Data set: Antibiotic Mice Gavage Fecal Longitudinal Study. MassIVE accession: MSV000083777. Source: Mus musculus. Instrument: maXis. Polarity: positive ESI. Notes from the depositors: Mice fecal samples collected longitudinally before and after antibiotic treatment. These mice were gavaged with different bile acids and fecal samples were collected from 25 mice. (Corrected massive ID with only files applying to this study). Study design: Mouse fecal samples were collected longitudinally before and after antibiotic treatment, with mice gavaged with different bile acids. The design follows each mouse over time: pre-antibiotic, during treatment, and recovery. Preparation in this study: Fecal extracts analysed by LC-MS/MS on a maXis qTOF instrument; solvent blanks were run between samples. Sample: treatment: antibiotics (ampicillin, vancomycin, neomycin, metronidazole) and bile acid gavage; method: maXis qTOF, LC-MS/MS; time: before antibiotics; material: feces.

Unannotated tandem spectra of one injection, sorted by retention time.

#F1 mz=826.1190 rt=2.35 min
```
99.0468 : 5
138.0498 : 6
144.0636 : 5
144.0789 : 7
168.0623 : 4
170.0737 : 5
188.0309 : 7
188.0715 : 55
189.0730 : 10
204.0903 : 10
205.0981 : 21
206.0996 : 9
283.1183 : 5
301.0271 : 8
321.1511 : 5
435.0847 : 6
621.9744 : 17
622.0267 : 100
623.0228 : 10
625.0244 : 5
639.2015 : 6
788.3610 : 4
```

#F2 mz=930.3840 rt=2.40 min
```
113.0607 : 11
145.0852 : 8
168.0629 : 17
186.0786 : 12
188.0678 : 12
189.0716 : 9
204.0861 : 96
205.0928 : 12
221.0683 : 9
221.1013 : 100
222.1031 : 11
314.1256 : 35
332.1357 : 22
333.1376 : 8
350.1513 : 9
418.2635 : 62
419.2622 : 13
424.1860 : 21
425.1911 : 15
534.2224 : 8
568.2522 : 12
852.3304 : 7
```

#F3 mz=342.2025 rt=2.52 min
```
84.0832 : 15
91.0526 : 8
93.0636 : 9
95.0620 : 9
97.0355 : 8
98.0599 : 8
110.0718 : 100
111.0738 : 9
117.0732 : 11
130.0720 : 11
136.0751 : 37
140.0838 : 7
141.0923 : 7
174.0721 : 8
178.0434 : 8
187.1077 : 12
199.0714 : 8
211.1159 : 9
218.1538 : 8
219.0752 : 11
295.1031 : 9
296.2003 : 11
```

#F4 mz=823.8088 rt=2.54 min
```
97.0242 : 8
111.0433 : 8
138.0546 : 20
168.0661 : 16
171.0618 : 12
186.0759 : 22
189.0733 : 9
203.0825 : 8
204.0838 : 100
205.0999 : 14
221.1017 : 36
301.0346 : 9
314.1207 : 33
332.1328 : 16
333.1325 : 13
424.1829 : 28
425.1849 : 8
470.2246 : 8
622.0206 : 19
653.2213 : 22
654.2155 : 10
785.2557 : 9
```

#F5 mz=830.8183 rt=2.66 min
```
97.0319 : 8
111.0453 : 15
138.0591 : 8
145.0852 : 17
169.0608 : 8
186.0758 : 21
189.0736 : 18
204.0851 : 100
207.0618 : 7
221.1000 : 72
301.0304 : 16
314.1202 : 23
332.1332 : 21
333.1498 : 7
350.1429 : 11
351.1487 : 7
424.1894 : 18
435.0940 : 8
568.2549 : 9
653.2249 : 25
654.2244 : 15
785.2603 : 12
```

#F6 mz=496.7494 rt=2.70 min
```
136.0771 : 4
147.1117 : 5
156.1016 : 7
201.1217 : 100
202.1275 : 8
204.0650 : 4
229.1185 : 6
234.1422 : 10
361.0598 : 7
380.1847 : 4
396.1631 : 5
414.1617 : 7
```

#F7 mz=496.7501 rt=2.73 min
```
101.0726 : 6
141.1012 : 6
156.1062 : 13
192.0676 : 7
201.1233 : 35
204.0772 : 8
216.1019 : 8
227.0239 : 11
228.1347 : 7
234.1444 : 7
239.1322 : 6
245.0330 : 32
246.0430 : 10
255.1297 : 6
256.1129 : 8
315.1320 : 7
343.0494 : 37
361.0595 : 100
362.0674 : 15
365.1220 : 9
414.1725 : 7
433.2122 : 7
```

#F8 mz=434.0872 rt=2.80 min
```
147.1133 : 5
162.0547 : 37
163.0575 : 6
208.0601 : 52
209.0637 : 4
230.0422 : 100
246.0079 : 6
282.0273 : 27
300.0381 : 5
```

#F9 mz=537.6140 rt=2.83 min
```
116.0723 : 6
162.0549 : 46
163.0598 : 6
190.0497 : 37
208.0255 : 4
208.0590 : 100
209.0632 : 13
282.0293 : 15
329.1548 : 5
330.1989 : 8
331.2256 : 4
453.0584 : 63
454.0625 : 14
455.0758 : 5
471.0757 : 10
```

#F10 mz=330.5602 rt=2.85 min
```
84.0832 : 7
130.0867 : 11
134.0612 : 5
162.0550 : 100
163.0597 : 8
185.1633 : 4
190.0516 : 9
202.0196 : 9
202.0882 : 5
238.0423 : 11
246.0063 : 20
254.0386 : 7
256.0493 : 9
264.0148 : 18
268.1886 : 11
282.0291 : 48
300.0390 : 9
```

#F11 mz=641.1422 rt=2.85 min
```
162.0549 : 20
190.0500 : 18
208.0597 : 100
209.0626 : 10
230.0415 : 44
453.0594 : 44
454.0639 : 11
471.0715 : 9
```

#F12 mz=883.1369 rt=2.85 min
```
162.0559 : 9
190.0488 : 9
208.0588 : 50
209.0600 : 6
378.0322 : 5
379.0367 : 4
396.0385 : 9
424.0315 : 18
425.0422 : 6
467.0293 : 7
468.0262 : 30
468.9633 : 4
469.0320 : 100
470.0371 : 24
471.0307 : 10
```

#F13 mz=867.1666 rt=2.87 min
```
136.0718 : 6
146.1644 : 5
156.0784 : 6
162.0586 : 8
190.0466 : 8
208.0595 : 100
209.0648 : 8
231.1512 : 5
247.1111 : 5
288.1194 : 5
326.1670 : 5
330.1548 : 7
441.2085 : 5
453.0617 : 99
454.0609 : 28
471.0695 : 19
488.2879 : 5
488.3230 : 6
557.2997 : 5
604.3117 : 5
658.3298 : 5
661.3340 : 5
```

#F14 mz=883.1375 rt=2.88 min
```
162.0526 : 7
190.0492 : 4
208.0603 : 36
209.0599 : 10
213.1214 : 5
386.2203 : 4
396.0307 : 7
398.1963 : 4
422.0160 : 4
424.0303 : 18
425.0312 : 4
443.2190 : 4
467.2188 : 5
468.0296 : 31
469.0325 : 100
470.0314 : 22
470.1886 : 4
471.0238 : 4
```

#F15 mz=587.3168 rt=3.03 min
```
105.0662 : 12
147.1099 : 12
171.1098 : 9
175.1088 : 9
181.0613 : 16
187.1079 : 9
202.1271 : 9
213.1327 : 11
216.0981 : 100
229.1596 : 10
242.1478 : 15
316.1856 : 22
319.1969 : 15
329.1808 : 20
330.1182 : 15
343.1627 : 11
357.1739 : 10
403.2146 : 14
420.2247 : 10
561.3016 : 11
585.2326 : 9
585.3413 : 14
```

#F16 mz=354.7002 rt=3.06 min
```
86.0990 : 9
110.0694 : 7
119.0474 : 11
120.0814 : 9
129.1017 : 10
130.0856 : 15
136.0756 : 100
137.0783 : 9
143.1163 : 6
147.1134 : 41
182.0838 : 8
193.1326 : 6
200.1357 : 7
201.1195 : 6
218.1511 : 17
219.1567 : 10
229.1158 : 11
235.1156 : 6
235.1426 : 18
236.1486 : 6
323.1358 : 6
333.1806 : 7
```

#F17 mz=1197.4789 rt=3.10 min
```
168.0655 : 8
186.0805 : 8
204.0861 : 100
205.0943 : 7
221.1021 : 64
314.1172 : 10
332.1381 : 15
350.1463 : 31
351.1495 : 7
424.1832 : 82
425.1875 : 19
426.1857 : 8
534.2150 : 13
553.2272 : 6
554.2405 : 7
568.2024 : 5
568.2562 : 29
569.2627 : 11
570.2469 : 21
571.2535 : 10
748.3743 : 8
864.3437 : 9
```

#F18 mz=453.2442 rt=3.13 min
```
86.0991 : 19
116.0722 : 34
120.0795 : 46
136.0748 : 26
137.0772 : 9
146.0621 : 27
147.1132 : 20
157.0960 : 11
171.1148 : 12
173.0931 : 14
175.1207 : 12
185.1653 : 14
187.1434 : 14
192.0638 : 21
201.1226 : 12
224.1160 : 11
244.0966 : 17
244.1631 : 22
263.0920 : 11
263.1386 : 100
264.1468 : 13
437.2025 : 12
```

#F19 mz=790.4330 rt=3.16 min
```
162.0517 : 6
170.0878 : 5
175.1148 : 5
192.0656 : 5
208.0616 : 4
213.1174 : 6
214.0464 : 100
215.0505 : 10
216.0445 : 5
246.1732 : 5
278.1172 : 4
405.1039 : 17
406.1017 : 5
407.1232 : 6
415.2073 : 5
470.1805 : 5
640.3826 : 8
641.3777 : 6
786.4920 : 5
787.4818 : 6
788.3962 : 6
788.4383 : 5
```

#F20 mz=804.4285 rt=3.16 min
```
148.1155 : 10
185.1254 : 9
192.0642 : 10
204.0853 : 10
228.1295 : 10
243.1353 : 8
244.0950 : 14
247.0719 : 8
263.1396 : 13
317.2206 : 35
345.2137 : 18
375.1277 : 29
421.0717 : 8
428.2151 : 13
430.3065 : 14
439.0864 : 8
446.1714 : 14
531.2686 : 9
559.2539 : 16
644.0134 : 9
658.3322 : 11
804.4285 : 100
```

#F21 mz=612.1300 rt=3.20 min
```
136.0754 : 14
143.1175 : 7
146.0596 : 13
174.0545 : 10
192.0654 : 13
200.1019 : 6
211.1415 : 6
215.1345 : 9
228.1341 : 6
229.1165 : 9
230.0094 : 16
244.1669 : 5
248.0205 : 18
266.0341 : 100
267.0399 : 13
284.0424 : 8
417.2445 : 5
421.0697 : 90
422.0721 : 20
423.0785 : 6
439.0858 : 15
440.0751 : 8
```

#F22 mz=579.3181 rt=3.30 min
```
86.0978 : 13
102.0542 : 9
131.0792 : 9
136.0775 : 16
159.0778 : 16
171.1132 : 14
183.1130 : 14
187.1060 : 24
200.1399 : 100
201.1272 : 9
215.1429 : 14
228.1327 : 51
243.1268 : 13
261.1520 : 9
272.1518 : 10
283.1416 : 30
284.1461 : 10
285.1560 : 33
311.1374 : 20
352.2180 : 9
398.1708 : 9
518.2894 : 11
```

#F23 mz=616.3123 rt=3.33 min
```
115.0876 : 59
143.0818 : 100
213.1590 : 32
258.1049 : 43
276.1538 : 27
300.1528 : 36
302.0989 : 46
328.1841 : 29
355.1171 : 26
363.1883 : 66
371.2277 : 18
373.1334 : 85
374.1411 : 29
386.1756 : 17
399.1579 : 21
399.2245 : 54
400.2205 : 34
413.2426 : 35
444.1718 : 60
476.2733 : 30
512.3035 : 47
547.3104 : 38
```

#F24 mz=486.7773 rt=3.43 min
```
86.0989 : 22
136.0757 : 21
143.1170 : 26
157.1335 : 100
165.0921 : 35
175.1231 : 21
179.1056 : 70
185.0934 : 28
185.1289 : 43
187.1430 : 24
189.0788 : 19
201.1169 : 28
205.1155 : 21
207.1004 : 30
225.1114 : 88
226.1105 : 21
229.1175 : 32
243.1186 : 39
300.1154 : 20
300.1511 : 61
461.2435 : 74
485.2477 : 18
```

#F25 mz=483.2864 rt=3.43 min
```
129.1004 : 43
130.0870 : 33
136.0769 : 34
157.1329 : 43
166.0845 : 49
179.1078 : 62
185.0911 : 100
185.1276 : 32
187.1010 : 46
187.1452 : 50
197.1292 : 54
201.1215 : 54
213.0838 : 96
225.1122 : 80
241.1003 : 26
246.1843 : 27
265.1086 : 33
296.1281 : 64
314.1330 : 57
393.2514 : 41
461.2407 : 34
483.2918 : 31
```

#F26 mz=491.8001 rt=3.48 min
```
86.0975 : 18
116.0730 : 8
136.0770 : 9
141.1014 : 7
147.1107 : 9
183.1467 : 8
199.1788 : 97
213.1598 : 9
226.1181 : 22
227.1732 : 100
228.1761 : 16
244.0935 : 8
279.1301 : 7
298.2080 : 13
331.2356 : 8
346.1208 : 20
347.1245 : 9
348.1194 : 9
355.1620 : 25
398.2020 : 7
426.1953 : 33
489.1823 : 12
```

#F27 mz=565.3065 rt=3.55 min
```
86.0969 : 28
136.0753 : 8
166.0825 : 9
185.1676 : 12
199.1797 : 100
201.1251 : 8
213.1604 : 11
215.1372 : 16
217.1341 : 11
227.1722 : 37
228.1375 : 8
229.1167 : 7
235.1400 : 10
243.1392 : 7
244.1660 : 7
245.1301 : 7
259.1609 : 7
272.1266 : 7
284.1869 : 8
335.1393 : 7
405.1944 : 11
519.2352 : 7
```

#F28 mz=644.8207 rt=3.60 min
```
126.0579 : 26
204.0858 : 43
263.1382 : 76
264.1414 : 100
265.1442 : 60
324.1582 : 24
325.1645 : 28
342.1736 : 27
343.1761 : 28
360.1787 : 25
415.2503 : 50
416.2566 : 20
428.2147 : 22
442.2219 : 41
471.2361 : 20
472.2311 : 35
508.2498 : 23
557.2910 : 29
587.2982 : 40
623.3193 : 71
624.3228 : 29
641.3193 : 27
```

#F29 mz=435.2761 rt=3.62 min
```
86.0970 : 5
120.0825 : 5
129.1013 : 6
136.0751 : 11
155.0818 : 6
157.1325 : 5
175.1160 : 5
183.1106 : 4
187.1436 : 100
188.1474 : 10
198.1197 : 4
204.1324 : 14
215.1384 : 43
216.1400 : 7
217.1514 : 4
226.1202 : 17
227.1207 : 5
239.1802 : 5
311.1995 : 5
339.2019 : 11
414.2335 : 5
```

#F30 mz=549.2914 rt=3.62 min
```
104.0557 : 11
116.0693 : 32
120.0540 : 11
120.0786 : 52
129.1031 : 18
136.0717 : 39
142.0848 : 13
143.1173 : 12
147.1104 : 15
156.0776 : 21
157.1319 : 14
175.1126 : 22
199.0735 : 21
199.1080 : 12
201.1207 : 21
206.1041 : 11
223.1427 : 100
224.1424 : 12
251.1357 : 30
259.1627 : 14
263.1394 : 14
274.1089 : 12
```

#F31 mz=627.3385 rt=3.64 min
```
116.0683 : 8
156.0748 : 9
199.1069 : 9
199.1395 : 7
217.1177 : 100
218.1198 : 10
222.0967 : 26
243.1315 : 12
263.1369 : 82
335.1794 : 62
336.1866 : 14
339.2002 : 9
363.1729 : 63
364.1735 : 17
452.2805 : 10
455.1866 : 13
482.2508 : 9
510.2446 : 29
511.2350 : 7
624.0411 : 9
625.2568 : 7
625.3055 : 13
```

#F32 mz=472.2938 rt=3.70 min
```
86.0969 : 21
120.0840 : 12
136.0766 : 16
147.1127 : 20
173.1334 : 12
183.1469 : 11
185.1647 : 100
201.1245 : 16
213.1592 : 29
215.1373 : 17
229.1186 : 23
242.1484 : 13
243.1310 : 17
244.1660 : 11
251.1256 : 13
260.1935 : 18
270.1082 : 22
288.1172 : 17
310.1738 : 10
341.1461 : 27
359.1501 : 19
373.2834 : 14
```

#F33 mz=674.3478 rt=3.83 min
```
129.1026 : 11
143.1190 : 11
171.1155 : 9
186.0816 : 16
197.1283 : 9
215.1316 : 14
227.1752 : 10
229.1155 : 11
229.1547 : 100
230.1605 : 12
244.1390 : 9
251.1425 : 9
263.1386 : 13
294.1427 : 10
301.1520 : 9
303.1670 : 27
305.1878 : 9
330.2036 : 12
383.1998 : 14
443.2146 : 30
672.3156 : 11
672.3606 : 14
```

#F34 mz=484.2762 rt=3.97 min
```
84.0830 : 20
103.0595 : 10
107.0479 : 15
110.0727 : 18
120.0798 : 24
143.1151 : 10
156.0743 : 26
159.0763 : 13
171.1511 : 13
175.1118 : 11
189.0877 : 10
204.1322 : 17
206.1174 : 100
207.1196 : 21
215.1413 : 12
258.1082 : 10
277.1911 : 12
318.2175 : 52
319.2074 : 14
336.1830 : 13
336.2246 : 26
482.2834 : 11
```

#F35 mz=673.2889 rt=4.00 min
```
120.0804 : 5
180.0997 : 5
343.1642 : 35
344.1693 : 100
345.1726 : 28
468.2517 : 4
469.2578 : 24
470.2548 : 9
548.2034 : 27
549.2111 : 10
673.2892 : 75
```

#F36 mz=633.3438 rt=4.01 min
```
120.0800 : 42
173.1299 : 44
182.0878 : 13
185.1661 : 36
201.1230 : 100
202.1279 : 25
212.1002 : 23
213.1582 : 24
217.1344 : 13
227.1755 : 19
229.1556 : 15
246.1860 : 12
262.1162 : 29
263.0988 : 13
263.1414 : 35
283.1363 : 18
295.2146 : 14
300.1869 : 65
357.1594 : 17
534.2125 : 39
535.2151 : 12
630.3055 : 15
```

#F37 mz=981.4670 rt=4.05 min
```
229.1537 : 4
369.1797 : 6
387.1889 : 5
405.2012 : 5
452.2533 : 6
482.2665 : 12
489.3078 : 8
500.2723 : 10
518.2839 : 9
536.2946 : 8
537.2936 : 4
567.3162 : 19
568.3192 : 8
597.3273 : 35
598.3301 : 13
615.3370 : 11
616.3391 : 4
633.3488 : 31
634.3489 : 10
651.3588 : 100
652.3616 : 36
653.3651 : 8
```

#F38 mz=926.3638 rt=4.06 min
```
337.2477 : 10
460.2527 : 4
462.2658 : 100
463.2699 : 28
464.2645 : 8
478.2595 : 9
480.2762 : 59
481.2823 : 19
482.2756 : 6
498.2856 : 66
499.2872 : 18
500.2867 : 5
516.2946 : 4
651.3661 : 5
```

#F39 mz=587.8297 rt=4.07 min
```
116.0731 : 5
129.0993 : 7
147.1125 : 20
166.0489 : 35
187.1433 : 100
188.1419 : 18
195.0585 : 5
215.1396 : 39
229.0912 : 8
260.1935 : 14
263.1430 : 13
295.1570 : 15
301.1776 : 9
323.1551 : 9
329.1736 : 8
344.1213 : 6
351.2304 : 6
457.1590 : 5
585.2435 : 6
585.2916 : 27
586.0521 : 11
586.2921 : 12
```

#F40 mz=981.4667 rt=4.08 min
```
229.1536 : 7
369.1796 : 12
387.1918 : 7
405.2019 : 7
423.2132 : 5
464.2555 : 6
482.2633 : 17
489.3046 : 9
500.2720 : 15
518.2846 : 10
536.2927 : 9
567.3141 : 22
568.3226 : 7
597.3264 : 40
598.3303 : 16
615.3340 : 11
616.3428 : 6
633.3465 : 31
634.3519 : 14
651.3594 : 100
652.3610 : 36
653.3657 : 9
```

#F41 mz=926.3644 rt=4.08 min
```
337.2462 : 7
462.1969 : 4
462.2665 : 100
463.2673 : 32
464.2675 : 5
478.2634 : 5
480.2746 : 65
481.2786 : 18
482.2742 : 5
498.2872 : 61
499.2921 : 18
500.2899 : 8
516.2969 : 5
651.3549 : 8
```

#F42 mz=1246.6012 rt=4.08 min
```
536.3031 : 4
567.3183 : 5
597.3303 : 11
633.3473 : 15
634.3591 : 5
651.3580 : 100
652.3604 : 31
653.3670 : 7
```

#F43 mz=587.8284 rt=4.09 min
```
86.0979 : 9
116.0754 : 10
120.0788 : 16
166.0475 : 21
187.1434 : 100
215.1370 : 37
229.1605 : 15
243.1323 : 14
263.1390 : 24
301.1749 : 12
310.1866 : 9
324.1958 : 10
326.1692 : 11
329.1700 : 9
464.2256 : 10
474.2669 : 9
541.2638 : 18
570.2726 : 10
585.2900 : 39
586.0454 : 10
586.2545 : 9
586.2935 : 19
```

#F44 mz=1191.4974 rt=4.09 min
```
462.2605 : 24
463.2681 : 16
464.2618 : 8
480.2741 : 53
481.2850 : 9
483.2638 : 8
489.3142 : 11
498.2896 : 100
499.2887 : 44
516.2904 : 20
597.3265 : 7
601.2753 : 7
651.3286 : 15
651.3608 : 22
652.3575 : 17
995.5657 : 8
1013.5925 : 9
1015.5756 : 8
1031.5752 : 11
1093.5563 : 10
1094.5275 : 7
1111.5020 : 11
```

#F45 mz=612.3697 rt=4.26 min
```
86.0956 : 11
143.1167 : 12
157.1331 : 98
185.1278 : 58
186.1294 : 9
242.1470 : 100
243.1496 : 9
270.1779 : 36
318.1761 : 15
327.2371 : 45
328.2390 : 11
340.1816 : 11
341.2137 : 22
355.2326 : 40
356.2311 : 11
383.2656 : 11
426.2975 : 16
454.2339 : 8
454.3012 : 43
455.3044 : 9
462.2644 : 15
567.3821 : 9
```

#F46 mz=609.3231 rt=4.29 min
```
86.0976 : 18
116.0729 : 22
157.1326 : 80
185.1269 : 36
204.0841 : 57
204.1349 : 29
206.1169 : 18
227.1050 : 37
242.1499 : 39
270.1777 : 29
299.1504 : 27
317.1716 : 31
318.1793 : 31
343.1627 : 41
345.1648 : 21
359.1568 : 71
360.1604 : 27
462.2629 : 20
465.2192 : 19
466.2299 : 100
467.2384 : 59
468.2486 : 28
```

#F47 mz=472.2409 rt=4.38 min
```
124.0742 : 5
166.0842 : 5
168.0650 : 8
180.1012 : 100
181.1034 : 13
303.1658 : 6
345.1794 : 15
347.1608 : 10
```

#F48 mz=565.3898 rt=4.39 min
```
107.0836 : 8
110.0673 : 6
116.0681 : 6
120.0832 : 9
136.0682 : 8
157.1008 : 7
158.0900 : 10
159.0878 : 6
164.0323 : 5
175.1179 : 21
185.1612 : 6
189.1328 : 6
192.0972 : 12
193.1387 : 7
201.1285 : 7
261.1586 : 6
264.1382 : 9
296.1394 : 5
302.1181 : 8
306.1925 : 7
563.3391 : 10
565.3906 : 100
```

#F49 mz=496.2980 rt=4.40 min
```
104.1085 : 4
110.0705 : 4
120.0803 : 13
121.0612 : 4
121.0953 : 7
126.0242 : 11
129.1017 : 5
136.0703 : 5
157.0975 : 5
171.1122 : 5
173.1303 : 5
175.1093 : 7
184.0726 : 100
185.1336 : 4
187.1438 : 6
192.0944 : 5
209.1255 : 5
236.1437 : 5
255.1385 : 5
285.1430 : 5
289.1537 : 4
371.1284 : 8
```

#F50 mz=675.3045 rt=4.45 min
```
84.0806 : 5
129.1034 : 5
132.0800 : 7
152.1095 : 5
175.1148 : 4
180.1014 : 100
181.1001 : 9
201.1228 : 4
209.1219 : 4
268.1267 : 5
303.1746 : 5
310.0716 : 5
324.1108 : 4
345.1815 : 7
383.1257 : 91
384.1267 : 17
385.1343 : 5
386.1302 : 4
411.1563 : 4
470.2624 : 11
471.2668 : 7
673.3140 : 4
```

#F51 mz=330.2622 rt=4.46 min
```
120.0811 : 7
123.0769 : 4
133.1035 : 4
145.0665 : 4
159.1129 : 4
161.0926 : 4
211.0748 : 100
212.0758 : 11
225.0844 : 8
231.1090 : 4
253.0850 : 20
254.0883 : 10
271.0931 : 12
```

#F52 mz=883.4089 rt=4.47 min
```
250.1442 : 7
267.1677 : 5
315.1313 : 9
323.0878 : 55
324.0904 : 11
422.1572 : 10
439.1845 : 37
440.1844 : 10
493.1957 : 12
589.2532 : 16
590.2547 : 10
617.2455 : 100
618.2476 : 37
619.2543 : 8
```

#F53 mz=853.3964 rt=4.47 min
```
137.0596 : 12
220.1307 : 15
315.1365 : 10
323.0853 : 72
324.0941 : 16
335.2317 : 10
353.2492 : 10
371.2534 : 22
373.2591 : 10
389.2616 : 10
422.1519 : 17
439.1819 : 81
440.1818 : 11
493.1935 : 12
587.1655 : 11
587.2354 : 100
588.2404 : 30
589.2540 : 25
617.2463 : 89
618.2500 : 25
619.2599 : 14
853.4017 : 20
```

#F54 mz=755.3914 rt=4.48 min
```
116.0718 : 7
173.0864 : 7
201.0533 : 8
213.1558 : 8
229.1526 : 7
245.1506 : 8
253.0867 : 10
271.0926 : 10
303.1691 : 7
335.2325 : 28
341.2454 : 7
351.2269 : 7
353.2444 : 81
354.2489 : 20
369.0590 : 7
371.2542 : 100
372.2548 : 26
373.2572 : 7
387.2439 : 8
389.2650 : 17
390.2679 : 9
409.2406 : 8
```

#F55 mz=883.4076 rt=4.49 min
```
250.1432 : 6
267.1685 : 11
298.1008 : 7
315.1302 : 14
323.0888 : 65
324.0914 : 10
347.1609 : 4
421.1733 : 5
422.1602 : 9
437.1692 : 5
439.1815 : 42
440.1884 : 14
493.1917 : 18
589.2517 : 20
590.2533 : 7
615.2344 : 6
617.2460 : 100
618.2466 : 42
619.2452 : 9
883.4081 : 9
```

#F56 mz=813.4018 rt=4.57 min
```
116.0726 : 5
136.0738 : 5
220.1321 : 58
221.1369 : 6
237.1551 : 100
238.1638 : 11
313.1026 : 8
341.1053 : 7
412.1638 : 6
412.1896 : 7
429.1996 : 8
462.2687 : 9
471.2416 : 5
577.2499 : 12
578.2487 : 8
591.3179 : 6
593.3318 : 10
647.3321 : 6
648.3311 : 8
649.3258 : 6
665.3570 : 6
813.4045 : 56
```

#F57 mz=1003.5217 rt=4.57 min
```
343.1592 : 5
467.2354 : 5
489.2958 : 5
591.3108 : 36
592.3141 : 9
593.3279 : 100
594.3354 : 35
595.3314 : 5
```

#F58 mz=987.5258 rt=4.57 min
```
345.1386 : 4
591.3163 : 29
592.3237 : 21
593.3297 : 100
594.3307 : 43
595.3352 : 8
615.2991 : 4
```

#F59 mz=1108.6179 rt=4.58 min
```
265.1505 : 8
267.1727 : 6
329.0971 : 6
443.2185 : 8
515.2411 : 5
591.3110 : 56
592.3194 : 11
593.3274 : 100
594.3334 : 44
595.2519 : 5
649.2715 : 5
799.3391 : 4
800.3538 : 4
```

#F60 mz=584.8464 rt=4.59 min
```
86.0952 : 28
120.0802 : 35
175.1175 : 14
199.1788 : 100
201.1191 : 16
227.1708 : 52
228.1790 : 14
259.1060 : 22
263.1375 : 17
312.1499 : 14
323.1543 : 17
330.1547 : 15
342.2006 : 39
343.1667 : 24
424.2142 : 21
425.2349 : 19
442.2669 : 16
452.2162 : 30
470.2246 : 95
471.2234 : 22
567.2761 : 35
568.2778 : 14
```

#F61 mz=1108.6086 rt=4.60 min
```
229.1533 : 5
265.1481 : 7
267.1681 : 31
274.1804 : 6
293.1437 : 7
307.1611 : 6
489.2773 : 7
516.2975 : 5
589.2976 : 6
591.3127 : 70
592.3138 : 21
593.3237 : 100
594.2789 : 7
594.3339 : 32
595.2664 : 11
595.3574 : 11
649.2662 : 10
730.8887 : 5
799.3082 : 5
800.3272 : 7
824.9344 : 5
901.9219 : 5
```

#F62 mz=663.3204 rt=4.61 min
```
86.0948 : 22
116.0713 : 34
229.1523 : 15
258.1700 : 38
259.1650 : 51
260.1741 : 13
263.1369 : 38
267.1764 : 13
276.0878 : 12
294.0903 : 67
295.1002 : 23
322.0891 : 100
323.0960 : 21
325.1074 : 16
338.0761 : 10
353.2397 : 12
371.2506 : 42
372.2438 : 16
381.0888 : 21
400.2480 : 13
435.1728 : 49
436.1714 : 14
```

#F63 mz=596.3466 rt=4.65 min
```
343.1619 : 40
344.1689 : 100
345.1746 : 50
346.1738 : 10
468.2440 : 20
469.2482 : 11
470.2589 : 26
471.2600 : 10
593.3281 : 14
594.3332 : 17
596.3417 : 6
```
